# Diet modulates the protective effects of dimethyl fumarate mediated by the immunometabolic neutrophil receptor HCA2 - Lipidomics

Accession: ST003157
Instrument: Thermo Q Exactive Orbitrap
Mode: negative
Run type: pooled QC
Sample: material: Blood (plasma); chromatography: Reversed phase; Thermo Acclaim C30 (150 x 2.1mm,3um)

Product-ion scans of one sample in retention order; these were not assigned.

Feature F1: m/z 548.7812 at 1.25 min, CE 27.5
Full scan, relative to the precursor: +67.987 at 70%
{"mz": [55.0228,70.8903,79.0753,91.9738,92.9288,94.9259,284.0461,351.3608], "intensity": [0.325,0.343,0.306,1.000,0.617,0.585,0.424,0.351]}

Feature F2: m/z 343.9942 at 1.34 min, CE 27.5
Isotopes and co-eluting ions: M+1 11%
{"mz": [91.9749,103.9216,104.9293,158.9636,227.9842,245.9950,256.0156,271.9725,300.0052,343.9945], "intensity": [0.095,0.201,0.094,0.142,0.198,0.161,0.572,0.094,1.000,0.597]}

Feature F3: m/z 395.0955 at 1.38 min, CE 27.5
{"mz": [67.9457,91.9751,215.0340,332.7296], "intensity": [0.057,0.150,1.000,0.079]}

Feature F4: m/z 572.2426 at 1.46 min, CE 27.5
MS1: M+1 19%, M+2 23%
{"mz": [50.0050,91.9748,172.8536,330.8099,438.8992,451.3867,514.2836,540.4523,548.7705,572.2418], "intensity": [0.033,0.088,0.038,0.039,0.045,0.046,1.000,0.041,0.042,0.294]}

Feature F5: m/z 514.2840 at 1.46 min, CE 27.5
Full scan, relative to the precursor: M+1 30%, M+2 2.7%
{"mz": [57.1451,91.9747,514.2845], "intensity": [0.051,0.007,1.000]}

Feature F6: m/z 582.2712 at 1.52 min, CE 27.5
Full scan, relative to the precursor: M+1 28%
{"mz": [80.0759,91.9741,284.6862,458.7845,479.4055,514.2843], "intensity": [0.040,0.108,0.049,0.045,0.043,1.000]}

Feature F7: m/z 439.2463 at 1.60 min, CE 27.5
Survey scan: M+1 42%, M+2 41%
{"mz": [80.8968,91.9737,152.8081,181.9650,197.0312], "intensity": [0.402,1.000,0.514,0.572,0.429]}

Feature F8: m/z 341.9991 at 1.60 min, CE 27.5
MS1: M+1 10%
{"mz": [91.9752,101.9259,184.2106,225.9905,254.0207,266.0191,298.0102,341.9996], "intensity": [0.303,0.192,0.171,0.195,0.650,0.157,1.000,0.566]}

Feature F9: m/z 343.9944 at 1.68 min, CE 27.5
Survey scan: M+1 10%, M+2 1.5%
{"mz": [103.9213,104.9292,158.9636,227.9846,245.9943,256.0155,271.9738,274.0260,300.0051,343.9951], "intensity": [0.200,0.120,0.128,0.201,0.140,0.455,0.066,0.069,1.000,0.614]}

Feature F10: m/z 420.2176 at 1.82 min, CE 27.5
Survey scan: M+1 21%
{"mz": [75.1347,75.3928,80.3510,91.9737,102.6759,176.9085,377.6268,386.0269], "intensity": [0.729,0.804,0.674,1.000,0.883,0.777,0.882,0.871]}

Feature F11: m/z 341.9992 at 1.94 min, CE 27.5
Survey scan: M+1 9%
{"mz": [83.0223,91.9742,101.9259,133.0226,182.1506,225.9873,254.0207,279.8442,298.0101,342.0003], "intensity": [0.155,0.190,0.205,0.141,0.142,0.177,0.437,0.142,1.000,0.549]}

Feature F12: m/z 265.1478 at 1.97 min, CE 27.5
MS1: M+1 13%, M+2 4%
{"mz": [96.9611,265.1482], "intensity": [0.165,1.000]}

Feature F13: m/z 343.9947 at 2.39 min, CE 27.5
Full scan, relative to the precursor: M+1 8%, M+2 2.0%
{"mz": [91.9776,103.9212,104.9293,158.9636,167.9635,227.9847,245.9942,256.0157,300.0052,343.9956], "intensity": [0.073,0.234,0.128,0.146,0.066,0.237,0.158,0.600,1.000,0.604]}

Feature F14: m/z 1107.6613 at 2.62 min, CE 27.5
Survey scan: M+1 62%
{"mz": [168.0440,224.0701,242.0806,259.2430,279.2331,303.2331,504.3102,528.3098,528.3923], "intensity": [0.025,0.207,0.042,0.051,0.981,1.000,0.840,0.818,0.025]}

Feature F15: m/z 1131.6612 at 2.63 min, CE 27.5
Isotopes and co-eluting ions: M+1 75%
{"mz": [224.0701,242.0802,259.2438,279.2334,303.2333,327.2349,504.3106,528.3107,528.3923,552.3082], "intensity": [0.130,0.040,0.056,0.063,1.000,0.044,0.085,0.803,0.038,0.055]}

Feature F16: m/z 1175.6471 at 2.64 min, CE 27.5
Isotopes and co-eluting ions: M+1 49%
{"mz": [91.9726,91.9788,112.9872,352.9230,486.3481,504.6969,518.3579,541.3467,559.3229,646.2462], "intensity": [0.415,0.241,1.000,0.102,0.113,0.107,0.117,0.123,0.123,0.115]}

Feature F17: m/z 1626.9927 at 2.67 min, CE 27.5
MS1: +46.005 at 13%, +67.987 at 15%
{"mz": [224.0701,279.2331,280.2370,303.2335,304.2360,504.3109,505.3131,528.3090,529.3130,805.7571], "intensity": [0.098,0.977,0.252,0.424,0.101,1.000,0.334,0.482,0.208,0.054]}

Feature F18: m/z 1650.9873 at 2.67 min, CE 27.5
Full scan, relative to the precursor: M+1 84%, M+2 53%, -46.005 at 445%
{"mz": [236.4877,252.3739,279.2340,303.2334,346.2019,436.8400,504.3093,528.3102,1399.8719,1428.4191], "intensity": [0.230,0.236,0.643,0.842,0.298,0.271,0.892,1.000,0.388,0.392]}

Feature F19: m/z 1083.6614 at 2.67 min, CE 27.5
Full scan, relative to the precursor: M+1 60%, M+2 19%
{"mz": [224.0703,242.0805,279.2331,504.3100], "intensity": [0.078,0.032,1.000,0.926]}

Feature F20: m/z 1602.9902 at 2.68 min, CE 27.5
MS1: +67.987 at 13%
{"mz": [224.0697,279.2332,504.3100], "intensity": [0.054,0.851,1.000]}

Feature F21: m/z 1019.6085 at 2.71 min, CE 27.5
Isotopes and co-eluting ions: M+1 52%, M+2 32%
{"mz": [91.9753,196.0388,203.2081,259.2428,279.2329,283.7891,303.2329,476.2780,500.2787,862.4545], "intensity": [0.112,0.139,0.037,0.050,0.236,0.044,1.000,0.051,0.383,0.045]}

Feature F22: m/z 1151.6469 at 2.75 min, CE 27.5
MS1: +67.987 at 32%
{"mz": [86.0512,91.9764,96.0660,112.9872,154.9912,279.2347,345.7693,364.3223,504.3130,640.9459], "intensity": [0.049,0.125,0.050,1.000,0.050,0.124,0.050,0.051,0.191,0.053]}

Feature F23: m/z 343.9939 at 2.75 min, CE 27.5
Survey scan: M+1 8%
{"mz": [91.9771,103.9215,104.9296,158.9634,227.9850,245.9955,256.0160,274.0251,300.0048,343.9953], "intensity": [0.121,0.226,0.084,0.147,0.260,0.161,0.572,0.082,1.000,0.662]}

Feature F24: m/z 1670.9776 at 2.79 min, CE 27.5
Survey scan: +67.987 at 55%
{"mz": [131.1942,136.4254,411.6956,449.1047,501.7192], "intensity": [0.625,0.748,1.000,0.824,0.969]}

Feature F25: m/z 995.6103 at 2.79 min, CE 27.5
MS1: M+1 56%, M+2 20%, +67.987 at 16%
{"mz": [77.0969,91.9743,196.0385,279.2333,279.2626,361.3573,476.2782,485.9817,940.0364,958.4982], "intensity": [0.044,0.210,0.091,1.000,0.080,0.052,0.373,0.049,0.047,0.056]}

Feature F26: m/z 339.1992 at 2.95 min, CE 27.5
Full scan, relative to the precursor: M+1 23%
{"mz": [53.9778,66.8925,91.9763,183.0134,207.7802,277.2520,339.2003], "intensity": [0.006,0.006,0.011,0.023,0.009,0.008,1.000]}

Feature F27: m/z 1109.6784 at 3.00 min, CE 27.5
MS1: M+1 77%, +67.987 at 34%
{"mz": [91.9744,155.0408,243.9505,255.2329,329.2487,480.3093,554.3257,695.5370,874.6558,936.4645], "intensity": [0.145,0.117,0.117,1.000,0.404,0.438,0.557,0.124,0.150,0.123]}

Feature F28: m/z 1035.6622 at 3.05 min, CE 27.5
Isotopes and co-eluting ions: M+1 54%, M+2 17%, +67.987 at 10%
{"mz": [224.0699,255.2333,480.3099], "intensity": [0.070,0.969,1.000]}

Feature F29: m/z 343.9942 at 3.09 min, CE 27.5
{"mz": [91.9778,103.9217,198.2256,227.9843,249.7705,256.0164,285.9999,300.0055,343.9970], "intensity": [0.193,0.312,0.163,0.233,0.171,0.436,0.186,1.000,0.660]}

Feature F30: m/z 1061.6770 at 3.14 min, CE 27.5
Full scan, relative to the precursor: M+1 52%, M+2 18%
{"mz": [91.9721,91.9785,224.0699,242.0800,255.2334,281.2488,480.3099,506.3256], "intensity": [0.037,0.039,0.047,0.032,0.584,1.000,0.638,0.448]}
